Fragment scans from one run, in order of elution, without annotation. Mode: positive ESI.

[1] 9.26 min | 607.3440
mz=607.3414 int=999
mz=605.4213 int=76
mz=605.3203 int=170
mz=595.3116 int=74
mz=584.3625 int=77
mz=551.2844 int=209
mz=495.1991 int=74
mz=486.2718 int=68
mz=479.2357 int=70
mz=457.1514 int=70
mz=443.3562 int=70
mz=381.0764 int=64
mz=373.1541 int=75
mz=351.2126 int=116
mz=315.2221 int=103
mz=311.2893 int=68
mz=305.1725 int=67
mz=281.0909 int=67
mz=279.2383 int=80
mz=275.0494 int=73
mz=274.0147 int=69
mz=271.0337 int=64
mz=264.1696 int=104
mz=255.2223 int=69
mz=222.8848 int=64
mz=222.0791 int=66
mz=220.1067 int=79
mz=209.0794 int=151
mz=178.0263 int=70
mz=171.0318 int=84
mz=159.1185 int=87
mz=143.0716 int=73
mz=126.0255 int=67
mz=105.0711 int=83
mz=87.0406 int=67
mz=81.0717 int=108

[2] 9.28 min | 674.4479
mz=672.4802 int=123
mz=671.4744 int=158
mz=671.4366 int=151
mz=617.3054 int=125
mz=543.2262 int=93
mz=512.4296 int=145
mz=510.2738 int=79
mz=509.2711 int=125
mz=494.3344 int=79
mz=435.2014 int=130
mz=407.2024 int=544
mz=380.1432 int=171
mz=379.2119 int=118
mz=379.1352 int=839
mz=373.1695 int=83
mz=361.1208 int=96
mz=351.1478 int=141
mz=343.1389 int=80
mz=334.1264 int=90
mz=333.1285 int=114
mz=324.0783 int=325
mz=323.0759 int=879
mz=307.0640 int=110
mz=306.0633 int=141
mz=305.0651 int=999
mz=295.0805 int=245
mz=281.0286 int=83
mz=279.1174 int=198
mz=277.0706 int=802
mz=275.0616 int=87
mz=260.2138 int=81
mz=259.0527 int=119
mz=249.0753 int=83
mz=233.0973 int=79
mz=223.0546 int=209
mz=149.0577 int=81

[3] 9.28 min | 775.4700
mz=775.4689 int=755
mz=773.7032 int=39
mz=773.6252 int=50
mz=773.4973 int=42
mz=773.3842 int=689
mz=772.4879 int=63
mz=771.1170 int=40
mz=736.3821 int=49
mz=717.3085 int=58
mz=699.2938 int=85
mz=643.2333 int=35
mz=596.5284 int=73
mz=527.2352 int=41
mz=492.2389 int=39
mz=490.2918 int=34
mz=489.3113 int=42
mz=487.1671 int=101
mz=476.1935 int=40
mz=471.3161 int=39
mz=432.1173 int=34
mz=431.1270 int=35
mz=339.1773 int=51
mz=331.0880 int=81
mz=321.1839 int=49
mz=312.2477 int=38
mz=272.0500 int=37
mz=239.1564 int=39
mz=232.1028 int=39
mz=223.1430 int=34
mz=199.1450 int=46
mz=195.1369 int=37
mz=193.0769 int=34
mz=184.0725 int=999
mz=177.1635 int=41
mz=133.0782 int=37
mz=112.0736 int=40

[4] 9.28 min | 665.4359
mz=665.4357 int=999
mz=663.4640 int=125
mz=663.4209 int=130
mz=663.3612 int=78
mz=662.4237 int=55
mz=591.3437 int=66
mz=455.3539 int=53
mz=419.3201 int=60
mz=409.1110 int=46
mz=401.2841 int=103
mz=390.1837 int=52
mz=385.2578 int=59
mz=365.1361 int=90
mz=357.2578 int=130
mz=337.2814 int=55
mz=325.1994 int=110
mz=313.2292 int=129
mz=296.9994 int=66
mz=289.0895 int=49
mz=279.0529 int=156
mz=243.2153 int=56
mz=229.0577 int=56
mz=215.0182 int=98
mz=214.0490 int=49
mz=207.1425 int=64
mz=197.0106 int=77
mz=185.0076 int=55
mz=169.0149 int=83
mz=163.0726 int=52
mz=155.0903 int=55
mz=146.9827 int=46
mz=137.1329 int=48
mz=125.0953 int=85
mz=119.0708 int=53
mz=109.1112 int=47
mz=89.0544 int=53

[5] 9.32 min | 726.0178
mz=726.0109 int=310
mz=724.4593 int=122
mz=723.4716 int=138
mz=723.3909 int=382
mz=679.4566 int=191
mz=621.4205 int=234
mz=563.3787 int=397
mz=505.3339 int=318
mz=483.3523 int=117
mz=465.3455 int=184
mz=448.2903 int=141
mz=447.2926 int=590
mz=407.3011 int=204
mz=390.2487 int=111
mz=389.2505 int=476
mz=349.2575 int=177
mz=331.2312 int=134
mz=331.2102 int=148
mz=292.2209 int=112
mz=291.2154 int=519
mz=273.1808 int=138
mz=262.1932 int=212
mz=251.1894 int=124
mz=234.1756 int=177
mz=233.1741 int=845
mz=215.1606 int=165
mz=215.1469 int=137
mz=186.1224 int=277
mz=176.1346 int=140
mz=175.1325 int=999
mz=157.1199 int=356
mz=118.0923 int=160
mz=117.0912 int=863
mz=115.0748 int=295
mz=108.0863 int=113
mz=99.0801 int=248

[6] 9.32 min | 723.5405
mz=721.5494 int=136
mz=721.3770 int=445
mz=679.4583 int=260
mz=621.4219 int=313
mz=564.3804 int=135
mz=563.3755 int=376
mz=558.4307 int=135
mz=505.3382 int=277
mz=465.3400 int=185
mz=447.2921 int=347
mz=445.2761 int=129
mz=429.2737 int=153
mz=425.3052 int=306
mz=407.2960 int=273
mz=389.2516 int=388
mz=367.2701 int=217
mz=331.2159 int=194
mz=313.1989 int=229
mz=308.2440 int=123
mz=299.7301 int=165
mz=291.2166 int=450
mz=273.1799 int=132
mz=244.1612 int=232
mz=233.1740 int=999
mz=231.1570 int=127
mz=215.1583 int=221
mz=215.1439 int=243
mz=204.1547 int=158
mz=186.1221 int=463
mz=184.0725 int=373
mz=175.1332 int=827
mz=157.1217 int=479
mz=133.0864 int=139
mz=117.0910 int=878
mz=115.0748 int=239
mz=99.0822 int=137

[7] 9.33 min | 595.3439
mz=595.3441 int=999
mz=593.4879 int=17
mz=593.4270 int=21
mz=593.3432 int=29
mz=592.4277 int=16
mz=541.2722 int=22
mz=540.2900 int=40
mz=539.2781 int=223
mz=538.2637 int=13
mz=537.3538 int=11
mz=537.2709 int=14
mz=521.2776 int=23
mz=493.2726 int=19
mz=483.2166 int=42
mz=465.2053 int=51
mz=417.2498 int=15
mz=337.1584 int=14
mz=313.0832 int=13
mz=311.3303 int=12
mz=310.2849 int=19
mz=309.2769 int=64
mz=263.0034 int=15
mz=261.1068 int=14
mz=259.0293 int=24
mz=258.0344 int=21
mz=257.0253 int=33
mz=252.1237 int=11
mz=241.0250 int=11
mz=240.0231 int=14
mz=239.0211 int=26
mz=207.0664 int=11
mz=205.1226 int=12
mz=177.1241 int=17
mz=173.0652 int=14
mz=143.0808 int=16
mz=135.1149 int=13

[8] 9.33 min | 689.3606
mz=689.3621 int=999
mz=687.4875 int=188
mz=687.4248 int=332
mz=633.3018 int=120
mz=551.3553 int=31
mz=545.3340 int=37
mz=510.4420 int=41
mz=498.2778 int=68
mz=497.2682 int=233
mz=481.2663 int=95
mz=480.2734 int=110
mz=479.2567 int=326
mz=424.2039 int=62
mz=423.2009 int=98
mz=403.2447 int=31
mz=395.1976 int=49
mz=379.2074 int=34
mz=367.1413 int=42
mz=365.1721 int=45
mz=319.1146 int=34
mz=289.1496 int=38
mz=275.1943 int=31
mz=271.0848 int=34
mz=263.0460 int=37
mz=235.0618 int=50
mz=232.0639 int=35
mz=227.1263 int=36
mz=225.1430 int=30
mz=215.0155 int=34
mz=197.0080 int=94
mz=187.0220 int=55
mz=171.0194 int=31
mz=169.0113 int=37
mz=162.1347 int=30
mz=151.0022 int=47
mz=85.0581 int=33

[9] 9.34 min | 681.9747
mz=680.4683 int=273
mz=680.4006 int=561
mz=679.5200 int=118
mz=679.4064 int=999
mz=678.3772 int=193
mz=667.3928 int=186
mz=662.6099 int=114
mz=649.4623 int=127
mz=621.4135 int=125
mz=509.3981 int=173
mz=457.2768 int=189
mz=435.3341 int=125
mz=402.2245 int=128
mz=401.2127 int=435
mz=395.2649 int=127
mz=387.2337 int=110
mz=383.2015 int=120
mz=365.1349 int=216
mz=345.1553 int=258
mz=337.2706 int=121
mz=337.0976 int=115
mz=327.2084 int=113
mz=327.1340 int=150
mz=316.1924 int=110
mz=291.2154 int=113
mz=289.2130 int=130
mz=285.0955 int=153
mz=280.2655 int=128
mz=271.0782 int=366
mz=261.1706 int=201
mz=253.0713 int=139
mz=221.1508 int=125
mz=215.0163 int=189
mz=203.1264 int=302
mz=197.0107 int=132
mz=177.1264 int=158

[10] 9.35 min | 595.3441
mz=595.3423 int=999
mz=593.6802 int=27
mz=593.5121 int=62
mz=540.2772 int=78
mz=539.3436 int=36
mz=539.2823 int=189
mz=521.2748 int=28
mz=520.8394 int=43
mz=493.2642 int=26
mz=483.2195 int=41
mz=465.2255 int=46
mz=437.2364 int=27
mz=427.1696 int=25
mz=412.3761 int=26
mz=332.1819 int=24
mz=310.2827 int=106
mz=309.3000 int=35
mz=309.2751 int=49
mz=305.2043 int=32
mz=284.2669 int=23
mz=283.2615 int=29
mz=258.0378 int=27
mz=257.0325 int=57
mz=249.0137 int=27
mz=223.0336 int=24
mz=199.1336 int=33
mz=198.0617 int=28
mz=173.0871 int=29
mz=164.9197 int=23
mz=149.0582 int=25
mz=145.1030 int=30
mz=139.1108 int=41
mz=135.1176 int=30
mz=131.0863 int=26
mz=125.0937 int=24
mz=119.0487 int=31

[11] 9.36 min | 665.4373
mz=665.4378 int=999
mz=663.4620 int=164
mz=663.3691 int=101
mz=494.3137 int=62
mz=491.3749 int=70
mz=480.3568 int=73
mz=441.2514 int=67
mz=401.2873 int=110
mz=378.3030 int=59
mz=375.1847 int=75
mz=357.2485 int=59
mz=313.2734 int=58
mz=313.2371 int=163
mz=309.2766 int=73
mz=299.1531 int=72
mz=298.2743 int=89
mz=295.2303 int=61
mz=293.1138 int=63
mz=282.1344 int=73
mz=280.2717 int=62
mz=261.0117 int=75
mz=237.0417 int=104
mz=221.1472 int=57
mz=205.1606 int=99
mz=199.0051 int=76
mz=197.0086 int=179
mz=189.1049 int=61
mz=181.9925 int=81
mz=180.9893 int=244
mz=169.1199 int=72
mz=169.0171 int=68
mz=162.9777 int=72
mz=152.1279 int=78
mz=146.9776 int=75
mz=133.0996 int=70
mz=87.0490 int=67

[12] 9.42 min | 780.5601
mz=780.5580 int=684
mz=779.0101 int=112
mz=778.5912 int=308
mz=778.5332 int=173
mz=778.3987 int=194
mz=777.5543 int=120
mz=777.4105 int=680
mz=723.4730 int=122
mz=721.3477 int=125
mz=707.3010 int=124
mz=650.4485 int=121
mz=632.5525 int=116
mz=611.4998 int=117
mz=599.5019 int=159
mz=598.5247 int=133
mz=580.5059 int=137
mz=535.3814 int=118
mz=489.3568 int=112
mz=479.3755 int=121
mz=479.2877 int=118
mz=477.3285 int=124
mz=423.3488 int=131
mz=404.3650 int=118
mz=367.2125 int=144
mz=358.2662 int=118
mz=323.1251 int=114
mz=310.2797 int=190
mz=309.2758 int=999
mz=294.2412 int=135
mz=280.2616 int=142
mz=278.2213 int=133
mz=215.1321 int=173
mz=184.0733 int=368
mz=183.1112 int=135
mz=170.0764 int=153
mz=89.0558 int=147

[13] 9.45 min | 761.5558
mz=759.5143 int=314
mz=758.5699 int=168
mz=758.5078 int=232
mz=758.0097 int=311
mz=745.5211 int=164
mz=723.5608 int=108
mz=722.5409 int=101
mz=602.4955 int=168
mz=584.4927 int=375
mz=578.5186 int=99
mz=560.5070 int=134
mz=560.4841 int=108
mz=441.1987 int=96
mz=438.2652 int=95
mz=404.2462 int=97
mz=368.2377 int=99
mz=331.2437 int=101
mz=311.7290 int=95
mz=305.8662 int=95
mz=302.7092 int=99
mz=300.2262 int=117
mz=255.1641 int=94
mz=251.1814 int=89
mz=243.2205 int=115
mz=235.1566 int=133
mz=235.1266 int=88
mz=233.1727 int=131
mz=215.1668 int=163
mz=199.0979 int=102
mz=185.0818 int=90
mz=184.0716 int=999
mz=179.1437 int=96
mz=175.1308 int=344
mz=157.1257 int=99
mz=147.1063 int=96
mz=87.0466 int=106

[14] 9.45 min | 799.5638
mz=799.5540 int=87
mz=797.5645 int=149
mz=797.5087 int=168
mz=797.3557 int=40
mz=796.5190 int=48
mz=780.6073 int=64
mz=780.5562 int=97
mz=733.5294 int=39
mz=731.4413 int=67
mz=601.5001 int=55
mz=600.5601 int=57
mz=479.1147 int=38
mz=463.1287 int=60
mz=426.0724 int=88
mz=423.3152 int=61
mz=420.1405 int=47
mz=394.0373 int=42
mz=391.1927 int=44
mz=387.0917 int=48
mz=359.6588 int=41
mz=351.2242 int=40
mz=350.2650 int=38
mz=318.0743 int=40
mz=262.2531 int=63
mz=255.1686 int=39
mz=232.9084 int=40
mz=195.0317 int=39
mz=185.0724 int=38
mz=184.0725 int=999
mz=159.1105 int=56
mz=151.1155 int=40
mz=149.0540 int=55
mz=133.0793 int=44
mz=125.0009 int=40
mz=121.0939 int=49
mz=97.1002 int=43

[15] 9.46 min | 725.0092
mz=723.4755 int=325
mz=723.3856 int=999
mz=722.4827 int=146
mz=722.3787 int=148
mz=677.4390 int=119
mz=621.4219 int=103
mz=621.3219 int=231
mz=619.4156 int=126
mz=561.4885 int=110
mz=505.5107 int=97
mz=447.2872 int=144
mz=445.2790 int=281
mz=389.2451 int=127
mz=387.2328 int=143
mz=377.2321 int=113
mz=367.2716 int=124
mz=365.2456 int=98
mz=349.2629 int=150
mz=325.2011 int=124
mz=289.2023 int=119
mz=243.1538 int=190
mz=233.1759 int=218
mz=231.1593 int=183
mz=224.1739 int=136
mz=214.1361 int=257
mz=203.0636 int=104
mz=197.1160 int=108
mz=192.1543 int=97
mz=186.1268 int=121
mz=185.1164 int=311
mz=184.0718 int=138
mz=175.1333 int=550
mz=157.1091 int=128
mz=120.9659 int=115
mz=117.0935 int=125
mz=115.0777 int=145

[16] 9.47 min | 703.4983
mz=703.4984 int=999
mz=701.5195 int=267
mz=701.4427 int=267
mz=701.3699 int=112
mz=687.4831 int=203
mz=649.3154 int=282
mz=605.3248 int=119
mz=586.4027 int=158
mz=585.4176 int=275
mz=561.3551 int=121
mz=542.4710 int=122
mz=540.4669 int=187
mz=477.2362 int=203
mz=476.2297 int=151
mz=425.1441 int=108
mz=408.1448 int=121
mz=377.1168 int=203
mz=372.2135 int=113
mz=369.0786 int=141
mz=367.1365 int=134
mz=367.0717 int=180
mz=361.1631 int=262
mz=351.0700 int=289
mz=339.0740 int=207
mz=331.0482 int=202
mz=328.2643 int=108
mz=322.0592 int=188
mz=321.0581 int=877
mz=305.0643 int=190
mz=303.0496 int=235
mz=285.0337 int=109
mz=275.0547 int=211
mz=261.0745 int=130
mz=226.9441 int=157
mz=184.0737 int=131
mz=135.0990 int=112

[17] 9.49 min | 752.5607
mz=750.5504 int=160
mz=750.4947 int=119
mz=750.4434 int=243
mz=750.4055 int=125
mz=749.5070 int=143
mz=749.3684 int=136
mz=733.5331 int=116
mz=732.5258 int=128
mz=700.5238 int=128
mz=680.4641 int=142
mz=565.3776 int=133
mz=563.3765 int=176
mz=506.3336 int=160
mz=505.3372 int=201
mz=500.3777 int=152
mz=483.3598 int=112
mz=447.2895 int=126
mz=425.3112 int=180
mz=407.3037 int=277
mz=389.2457 int=190
mz=384.2909 int=146
mz=349.2585 int=114
mz=331.2238 int=248
mz=313.1924 int=197
mz=308.1962 int=123
mz=291.2169 int=252
mz=244.1655 int=236
mz=233.1741 int=648
mz=215.1452 int=129
mz=184.0717 int=146
mz=176.1342 int=133
mz=175.1309 int=999
mz=166.1261 int=227
mz=159.1398 int=155
mz=157.1213 int=694
mz=117.0902 int=846

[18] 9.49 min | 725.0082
mz=723.4892 int=213
mz=723.3942 int=999
mz=722.5715 int=56
mz=722.0289 int=38
mz=721.8445 int=38
mz=721.3649 int=68
mz=681.6649 int=47
mz=680.4225 int=38
mz=646.4833 int=38
mz=622.3251 int=81
mz=621.4145 int=53
mz=621.3162 int=50
mz=586.4166 int=38
mz=585.4192 int=61
mz=561.3792 int=36
mz=505.3338 int=64
mz=489.2913 int=37
mz=412.3552 int=37
mz=397.3885 int=35
mz=388.2371 int=48
mz=387.2367 int=76
mz=368.2844 int=35
mz=310.2419 int=36
mz=309.2332 int=36
mz=292.2233 int=49
mz=291.2018 int=34
mz=273.1705 int=47
mz=239.1471 int=43
mz=233.1701 int=52
mz=183.1408 int=41
mz=175.1336 int=128
mz=164.9153 int=34
mz=157.1240 int=44
mz=157.0990 int=40
mz=135.1150 int=43
mz=115.0741 int=74

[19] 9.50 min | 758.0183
mz=758.0217 int=999
mz=755.5391 int=309
mz=755.4334 int=83
mz=746.5198 int=89
mz=738.5428 int=76
mz=737.4938 int=70
mz=723.5588 int=116
mz=722.5566 int=259
mz=679.4729 int=146
mz=621.4298 int=66
mz=621.4026 int=75
mz=564.3743 int=91
mz=563.3712 int=198
mz=561.5079 int=104
mz=561.3679 int=189
mz=560.4958 int=100
mz=505.3438 int=239
mz=447.2988 int=198
mz=429.2775 int=76
mz=389.2601 int=77
mz=371.2366 int=76
mz=361.7499 int=99
mz=291.2178 int=71
mz=273.1919 int=137
mz=264.2621 int=67
mz=244.1632 int=99
mz=233.1746 int=218
mz=215.1551 int=84
mz=215.1433 int=69
mz=186.1225 int=186
mz=184.0741 int=717
mz=177.1147 int=84
mz=175.1328 int=392
mz=167.1034 int=71
mz=157.1223 int=149
mz=117.0898 int=218

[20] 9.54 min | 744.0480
mz=742.5009 int=97
mz=741.5449 int=98
mz=741.4601 int=163
mz=715.5183 int=129
mz=683.4965 int=95
mz=657.3696 int=80
mz=599.3960 int=90
mz=571.4637 int=83
mz=568.4470 int=82
mz=546.3549 int=85
mz=525.2000 int=80
mz=505.3346 int=85
mz=465.3297 int=180
mz=447.3013 int=81
mz=390.2579 int=79
mz=349.2585 int=100
mz=325.0227 int=104
mz=316.2879 int=98
mz=311.2953 int=169
mz=307.2157 int=89
mz=263.1786 int=83
mz=251.1621 int=110
mz=233.1781 int=310
mz=215.1658 int=98
mz=206.1343 int=78
mz=186.1238 int=136
mz=184.0735 int=999
mz=175.1325 int=308
mz=157.1209 int=163
mz=135.0757 int=89
mz=133.0833 int=129
mz=131.0721 int=90
mz=117.0890 int=130
mz=116.0622 int=88
mz=115.0769 int=244
mz=99.0793 int=163

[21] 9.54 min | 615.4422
mz=615.4434 int=999
mz=613.4578 int=236
mz=613.3712 int=163
mz=612.4478 int=61
mz=599.4219 int=111
mz=567.4128 int=55
mz=551.3455 int=60
mz=541.2722 int=80
mz=505.3643 int=88
mz=441.3123 int=72
mz=397.3849 int=56
mz=385.0728 int=49
mz=347.1887 int=50
mz=335.2255 int=49
mz=312.3005 int=122
mz=311.3012 int=91
mz=309.2259 int=83
mz=297.0552 int=53
mz=288.2819 int=71
mz=286.1965 int=54
mz=278.2878 int=50
mz=261.1359 int=76
mz=242.1567 int=57
mz=233.0782 int=56
mz=211.0961 int=75
mz=203.1404 int=60
mz=193.1501 int=55
mz=187.0349 int=70
mz=161.1302 int=72
mz=149.1275 int=79
mz=149.0604 int=104
mz=137.1272 int=59
mz=136.1188 int=76
mz=109.1036 int=78
mz=89.0564 int=62
mz=84.0464 int=79

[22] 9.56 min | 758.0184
mz=758.0208 int=999
mz=756.0428 int=137
mz=755.5332 int=302
mz=755.4672 int=150
mz=755.0409 int=231
mz=754.5269 int=76
mz=746.5344 int=105
mz=739.5114 int=70
mz=738.5063 int=90
mz=737.5023 int=139
mz=735.4926 int=84
mz=679.4565 int=146
mz=622.4216 int=89
mz=621.4117 int=200
mz=564.3777 int=80
mz=563.3718 int=254
mz=560.4938 int=86
mz=505.3331 int=304
mz=448.2959 int=75
mz=447.2894 int=447
mz=389.2474 int=461
mz=331.2180 int=173
mz=302.2060 int=117
mz=273.1878 int=111
mz=244.1664 int=99
mz=233.1736 int=328
mz=215.1376 int=97
mz=206.1402 int=73
mz=197.1116 int=157
mz=186.1254 int=162
mz=184.0748 int=264
mz=175.1330 int=403
mz=157.1214 int=179
mz=157.1021 int=139
mz=117.0912 int=426
mz=99.0798 int=137

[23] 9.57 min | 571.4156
mz=571.4172 int=999
mz=569.4422 int=76
mz=569.4042 int=84
mz=569.3568 int=38
mz=568.4377 int=77
mz=567.4130 int=36
mz=553.4208 int=37
mz=523.4193 int=43
mz=517.0380 int=38
mz=505.3076 int=49
mz=471.2185 int=41
mz=447.3145 int=50
mz=439.2801 int=40
mz=425.3245 int=64
mz=416.1891 int=40
mz=399.3020 int=44
mz=378.2286 int=48
mz=316.2917 int=59
mz=313.1939 int=37
mz=309.2724 int=79
mz=303.1964 int=44
mz=301.2136 int=45
mz=296.2090 int=42
mz=293.1182 int=45
mz=283.1652 int=43
mz=277.2899 int=41
mz=277.1740 int=79
mz=259.2042 int=47
mz=259.1362 int=57
mz=255.0869 int=63
mz=253.1492 int=51
mz=252.2357 int=38
mz=170.0807 int=39
mz=146.0616 int=81
mz=139.0203 int=62
mz=125.0802 int=73

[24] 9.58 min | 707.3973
mz=707.3964 int=999
mz=705.4859 int=11
mz=705.3931 int=31
mz=703.4982 int=9
mz=654.3458 int=8
mz=653.3414 int=9
mz=652.3401 int=68
mz=651.3310 int=166
mz=649.3184 int=18
mz=633.3248 int=9
mz=607.3482 int=10
mz=605.3258 int=8
mz=595.2745 int=26
mz=579.2791 int=10
mz=578.2623 int=24
mz=577.2614 int=59
mz=533.2742 int=10
mz=521.2014 int=24
mz=506.2676 int=8
mz=505.2768 int=15
mz=477.2421 int=10
mz=477.2135 int=10
mz=410.2693 int=7
mz=315.0227 int=22
mz=314.0249 int=15
mz=313.0200 int=14
mz=297.0168 int=7
mz=296.0092 int=23
mz=295.0085 int=35
mz=287.0264 int=11
mz=279.0584 int=7
mz=250.0057 int=9
mz=249.1413 int=8
mz=224.0237 int=8
mz=117.0922 int=16
mz=87.0431 int=14

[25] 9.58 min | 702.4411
mz=702.4493 int=77
mz=481.2011 int=52
mz=426.1433 int=32
mz=425.1432 int=149
mz=370.0883 int=71
mz=369.0800 int=275
mz=351.0709 int=48
mz=331.0318 int=22
mz=323.0746 int=27
mz=321.0641 int=21
mz=315.0251 int=34
mz=314.0204 int=118
mz=313.0182 int=747
mz=311.0008 int=52
mz=297.0130 int=31
mz=296.0135 int=96
mz=295.0083 int=999
mz=276.9959 int=73
mz=267.0114 int=122
mz=251.0197 int=43
mz=250.0091 int=26
mz=249.0035 int=248
mz=237.0020 int=21
mz=224.0259 int=21
mz=223.0242 int=204
mz=205.0141 int=20
mz=177.0161 int=26

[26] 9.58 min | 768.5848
mz=768.5897 int=206
mz=766.5768 int=90
mz=766.5315 int=90
mz=766.0170 int=140
mz=765.5340 int=102
mz=765.4892 int=129
mz=765.4085 int=190
mz=764.5529 int=170
mz=710.5111 int=208
mz=709.5139 int=756
mz=708.4942 int=92
mz=585.5197 int=110
mz=585.4706 int=90
mz=563.5397 int=273
mz=539.4374 int=85
mz=489.3219 int=124
mz=395.3678 int=89
mz=383.0370 int=102
mz=357.2594 int=82
mz=345.1266 int=203
mz=341.1570 int=88
mz=335.1824 int=135
mz=329.2399 int=87
mz=323.0847 int=97
mz=283.1188 int=91
mz=259.1696 int=85
mz=231.1760 int=90
mz=187.1128 int=96
mz=184.0736 int=999
mz=177.1300 int=85
mz=146.9821 int=140
mz=138.0609 int=81
mz=133.0848 int=92
mz=125.0955 int=92
mz=107.0754 int=87
mz=85.1042 int=94

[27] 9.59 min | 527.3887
mz=527.3910 int=999
mz=525.3024 int=106
mz=524.4075 int=106
mz=510.4890 int=71
mz=455.3477 int=60
mz=433.3633 int=101
mz=433.3118 int=84
mz=395.2021 int=61
mz=381.2821 int=58
mz=371.2543 int=56
mz=353.2543 int=68
mz=345.2384 int=94
mz=312.1158 int=60
mz=294.2215 int=77
mz=282.1321 int=52
mz=269.2272 int=59
mz=247.2191 int=98
mz=243.1334 int=64
mz=236.0653 int=80
mz=217.0983 int=86
mz=212.1190 int=95
mz=201.0778 int=61
mz=183.2028 int=125
mz=176.1228 int=70
mz=173.0909 int=79
mz=167.1102 int=58
mz=149.0592 int=55
mz=148.0504 int=68
mz=135.1174 int=53
mz=107.0869 int=88
mz=101.0622 int=68
mz=95.0840 int=94
mz=89.0589 int=67

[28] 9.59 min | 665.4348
mz=665.4335 int=999
mz=663.4754 int=381
mz=663.3931 int=97
mz=662.4578 int=109
mz=611.3422 int=99
mz=609.3147 int=104
mz=599.4321 int=81
mz=463.2552 int=90
mz=455.3502 int=88
mz=449.3454 int=80
mz=437.2469 int=93
mz=401.3019 int=116
mz=393.2004 int=139
mz=365.1429 int=120
mz=357.2701 int=112
mz=343.2650 int=82
mz=335.0347 int=108
mz=322.2642 int=79
mz=313.2349 int=93
mz=312.2475 int=78
mz=296.2283 int=83
mz=279.0665 int=90
mz=277.1017 int=95
mz=261.0423 int=81
mz=255.2367 int=81
mz=247.1304 int=84
mz=245.0163 int=92
mz=235.1133 int=101
mz=211.1673 int=96
mz=199.1344 int=90
mz=188.1507 int=96
mz=181.1171 int=83
mz=171.0160 int=93
mz=167.1072 int=103
mz=137.0944 int=88
mz=81.0763 int=130

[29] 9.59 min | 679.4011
mz=679.4009 int=999
mz=677.4765 int=153
mz=677.3916 int=221
mz=676.4543 int=172
mz=676.3932 int=75
mz=663.6060 int=77
mz=662.6085 int=67
mz=565.2465 int=55
mz=549.2623 int=66
mz=543.3108 int=73
mz=434.2257 int=71
mz=421.3018 int=60
mz=395.2134 int=99
mz=367.2160 int=66
mz=366.1422 int=75
mz=365.1349 int=258
mz=337.1015 int=105
mz=320.1130 int=67
mz=311.3037 int=68
mz=277.1887 int=70
mz=267.1836 int=65
mz=265.1371 int=58
mz=253.1560 int=53
mz=249.1030 int=63
mz=239.0993 int=62
mz=227.2018 int=63
mz=217.0840 int=67
mz=215.1917 int=62
mz=189.1688 int=67
mz=183.2027 int=66
mz=163.0753 int=69
mz=155.1071 int=95
mz=151.1509 int=71
mz=136.1239 int=82
mz=123.0447 int=75
mz=87.0474 int=54

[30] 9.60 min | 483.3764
mz=483.3742 int=999
mz=481.3652 int=290
mz=481.2728 int=60
mz=463.3624 int=62
mz=445.3500 int=45
mz=325.1549 int=41
mz=313.3210 int=48
mz=262.1884 int=78
mz=255.2247 int=35
mz=239.2383 int=43
mz=204.0891 int=44
mz=201.8918 int=42
mz=153.0825 int=51
mz=151.0788 int=48
mz=143.0891 int=45
mz=123.1182 int=46
mz=109.1031 int=57
mz=101.0185 int=53

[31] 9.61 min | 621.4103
mz=621.4115 int=999
mz=619.8638 int=64
mz=619.5201 int=178
mz=619.4423 int=230
mz=619.3470 int=131
mz=618.4706 int=167
mz=618.3687 int=78
mz=567.3165 int=66
mz=565.4429 int=64
mz=555.3306 int=82
mz=495.3253 int=68
mz=437.2194 int=64
mz=420.2407 int=73
mz=397.3979 int=96
mz=394.2209 int=73
mz=393.2021 int=97
mz=390.3703 int=72
mz=387.2367 int=73
mz=357.2604 int=246
mz=349.2054 int=65
mz=349.1748 int=108
mz=349.1421 int=66
mz=347.2545 int=81
mz=313.2345 int=287
mz=287.1425 int=73
mz=269.2475 int=73
mz=269.2110 int=64
mz=265.1941 int=80
mz=249.1192 int=71
mz=239.1479 int=67
mz=231.0673 int=81
mz=227.1579 int=68
mz=177.1255 int=71
mz=151.1143 int=94
mz=147.1230 int=66
mz=133.1019 int=72

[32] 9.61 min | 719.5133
mz=717.5804 int=126
mz=717.5079 int=226
mz=717.4399 int=130
mz=716.5486 int=102
mz=710.9858 int=90
mz=701.4949 int=256
mz=701.4113 int=106
mz=650.4063 int=107
mz=599.3427 int=292
mz=577.5167 int=96
mz=557.4739 int=93
mz=547.3196 int=91
mz=528.2833 int=121
mz=526.2790 int=300
mz=525.2679 int=999
mz=498.2901 int=116
mz=497.2741 int=764
mz=497.1973 int=201
mz=469.2080 int=237
mz=441.2151 int=120
mz=423.2024 int=361
mz=408.3784 int=91
mz=397.2156 int=485
mz=395.1303 int=196
mz=385.0786 int=226
mz=377.3283 int=107
mz=367.1384 int=138
mz=367.0681 int=97
mz=311.0015 int=101
mz=273.1879 int=91
mz=243.1446 int=107
mz=210.1159 int=151
mz=205.0396 int=96
mz=164.9217 int=88
mz=127.0738 int=96
mz=124.1199 int=96

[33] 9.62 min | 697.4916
mz=695.5856 int=105
mz=695.5101 int=323
mz=695.4653 int=324
mz=695.3962 int=999
mz=694.5599 int=97
mz=694.4633 int=143
mz=694.3939 int=154
mz=680.4837 int=138
mz=679.4800 int=107
mz=600.4362 int=94
mz=586.4485 int=104
mz=554.8773 int=107
mz=509.3926 int=151
mz=463.3370 int=84
mz=399.2314 int=108
mz=367.2231 int=118
mz=333.1904 int=89
mz=311.2932 int=123
mz=295.0039 int=87
mz=283.1740 int=110
mz=276.1579 int=88
mz=263.2845 int=93
mz=251.1622 int=88
mz=245.1397 int=144
mz=227.1272 int=111
mz=221.1870 int=96
mz=221.1317 int=152
mz=191.1841 int=87
mz=184.0748 int=85
mz=176.1515 int=107
mz=175.1346 int=159
mz=175.0951 int=86
mz=175.0771 int=100
mz=139.1169 int=89
mz=133.0839 int=165
mz=81.0683 int=105

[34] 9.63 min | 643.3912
mz=643.3858 int=999
mz=641.4551 int=148
mz=557.4505 int=77
mz=503.3044 int=82
mz=484.3859 int=72
mz=483.3800 int=78
mz=469.3756 int=81
mz=467.2340 int=94
mz=435.3034 int=67
mz=417.2222 int=80
mz=390.1550 int=82
mz=371.1656 int=79
mz=365.3156 int=83
mz=321.1385 int=69
mz=301.1835 int=72
mz=282.2840 int=78
mz=277.1444 int=72
mz=262.0565 int=73
mz=249.1524 int=133
mz=245.0992 int=67
mz=235.0562 int=69
mz=233.1894 int=67
mz=229.0965 int=67
mz=227.1285 int=67
mz=209.1167 int=76
mz=201.0537 int=67
mz=193.1178 int=89
mz=190.0659 int=68
mz=177.1329 int=75
mz=175.0735 int=99
mz=151.1492 int=69
mz=135.0905 int=82
mz=117.0918 int=70
mz=109.0821 int=75
mz=98.9818 int=88
mz=97.0915 int=88

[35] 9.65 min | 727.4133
mz=727.4133 int=999
mz=725.4743 int=66
mz=725.3932 int=133
mz=724.9709 int=49
mz=724.4669 int=48
mz=724.3928 int=225
mz=723.5575 int=33
mz=723.4954 int=22
mz=723.3948 int=76
mz=707.0587 int=21
mz=683.6676 int=23
mz=675.4677 int=21
mz=673.3542 int=32
mz=671.3527 int=186
mz=668.3402 int=22
mz=667.3231 int=35
mz=655.3483 int=23
mz=653.3572 int=34
mz=615.2938 int=57
mz=597.2766 int=57
mz=541.2080 int=21
mz=533.3077 int=22
mz=495.2082 int=21
mz=461.2588 int=27
mz=447.1584 int=22
mz=433.2482 int=21
mz=425.1476 int=23
mz=413.1791 int=24
mz=385.2645 int=21
mz=371.1518 int=21
mz=357.2772 int=22
mz=339.0291 int=23
mz=315.2284 int=20
mz=275.0912 int=32
mz=257.2533 int=21
mz=211.1326 int=32

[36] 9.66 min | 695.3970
mz=695.4017 int=999
mz=693.4488 int=84
mz=693.3916 int=172
mz=639.3274 int=51
mz=621.3196 int=55
mz=594.3298 int=34
mz=593.3353 int=78
mz=525.4619 int=35
mz=521.2723 int=87
mz=507.3632 int=94
mz=506.3411 int=36
mz=503.3315 int=43
mz=492.3868 int=36
mz=463.1981 int=47
mz=462.1855 int=39
mz=435.2856 int=40
mz=419.1981 int=47
mz=373.2547 int=42
mz=359.2179 int=40
mz=345.1347 int=63
mz=342.2055 int=40
mz=331.2131 int=35
mz=319.2592 int=43
mz=295.1488 int=34
mz=291.2295 int=76
mz=241.1613 int=36
mz=230.0355 int=63
mz=215.0839 int=41
mz=203.1309 int=44
mz=189.1154 int=35
mz=185.1109 int=47
mz=183.0269 int=44
mz=151.1162 int=37
mz=125.0796 int=36
mz=117.0880 int=70
mz=111.1145 int=40

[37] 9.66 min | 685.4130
mz=683.4988 int=202
mz=425.1426 int=89
mz=394.3540 int=77
mz=384.3737 int=95
mz=379.1460 int=145
mz=372.2495 int=70
mz=371.0976 int=285
mz=353.0825 int=84
mz=333.0450 int=100
mz=323.2056 int=73
mz=323.0767 int=117
mz=317.0343 int=70
mz=316.0427 int=133
mz=315.0298 int=662
mz=313.0192 int=343
mz=309.0665 int=95
mz=298.0257 int=91
mz=297.0217 int=941
mz=296.0148 int=105
mz=295.0089 int=999
mz=294.9665 int=70
mz=274.1953 int=87
mz=269.0246 int=127
mz=267.0129 int=418
mz=253.0003 int=109
mz=251.0153 int=201
mz=250.0060 int=260
mz=249.0030 int=370
mz=230.9981 int=113
mz=227.1314 int=83
mz=223.0235 int=491
mz=221.0061 int=162
mz=205.0137 int=72
mz=177.0172 int=212
mz=161.0285 int=84
mz=133.0836 int=70

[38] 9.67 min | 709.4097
mz=709.4096 int=999
mz=707.4886 int=15
mz=707.3948 int=577
mz=654.3539 int=30
mz=653.3512 int=94
mz=652.3438 int=35
mz=651.3326 int=82
mz=607.3375 int=12
mz=595.2737 int=13
mz=580.2853 int=18
mz=579.2721 int=52
mz=578.2642 int=14
mz=577.2562 int=46
mz=533.2694 int=14
mz=505.2774 int=13
mz=315.0309 int=19
mz=297.0260 int=13

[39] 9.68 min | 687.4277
mz=687.4213 int=355
mz=685.4918 int=63
mz=666.6429 int=44
mz=371.1028 int=109
mz=369.0845 int=36
mz=353.0812 int=51
mz=333.0433 int=39
mz=316.0428 int=92
mz=315.0309 int=652
mz=313.0223 int=131
mz=309.0578 int=73
mz=299.0284 int=51
mz=298.0243 int=102
mz=297.2747 int=49
mz=297.0227 int=999
mz=296.0064 int=42
mz=295.0065 int=400
mz=283.0042 int=61
mz=279.0147 int=91
mz=269.0286 int=174
mz=267.0803 int=56
mz=267.0052 int=44
mz=258.0346 int=40
mz=256.1596 int=35
mz=251.0113 int=135
mz=250.0065 int=53
mz=249.0017 int=113
mz=241.0296 int=40
mz=229.0323 int=56
mz=227.0190 int=37
mz=225.0384 int=318
mz=223.0242 int=109
mz=215.1452 int=54
mz=211.0233 int=49
mz=205.0151 int=49
mz=179.0342 int=57

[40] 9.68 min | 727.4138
mz=727.4107 int=999
mz=725.5599 int=60
mz=725.4902 int=71
mz=725.3905 int=358
mz=724.9763 int=68
mz=724.4741 int=148
mz=724.3937 int=332
mz=723.3761 int=115
mz=671.3583 int=214
mz=668.3655 int=42
mz=668.3266 int=50
mz=667.3410 int=39
mz=599.4319 int=45
mz=597.2813 int=49
mz=556.1961 int=37
mz=541.2209 int=47
mz=537.3785 int=40
mz=489.3473 int=37
mz=469.3172 int=37
mz=465.3644 int=54
mz=433.2450 int=37
mz=409.3308 int=55
mz=397.3305 int=40
mz=389.0977 int=37
mz=335.0410 int=94
mz=333.0486 int=39
mz=301.3120 int=40
mz=301.2914 int=39
mz=293.0326 int=49
mz=255.1203 int=41
mz=227.1347 int=42
mz=171.1055 int=51
mz=170.0540 int=46
mz=167.1777 int=37
mz=161.0920 int=47
mz=153.0909 int=37

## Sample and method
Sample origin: Homo sapiens
MS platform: maXis
Study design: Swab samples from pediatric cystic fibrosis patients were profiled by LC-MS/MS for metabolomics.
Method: maXis LC-MS/MS
Clinical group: pediatric cystic fibrosis
Project: Pediatric CF samples
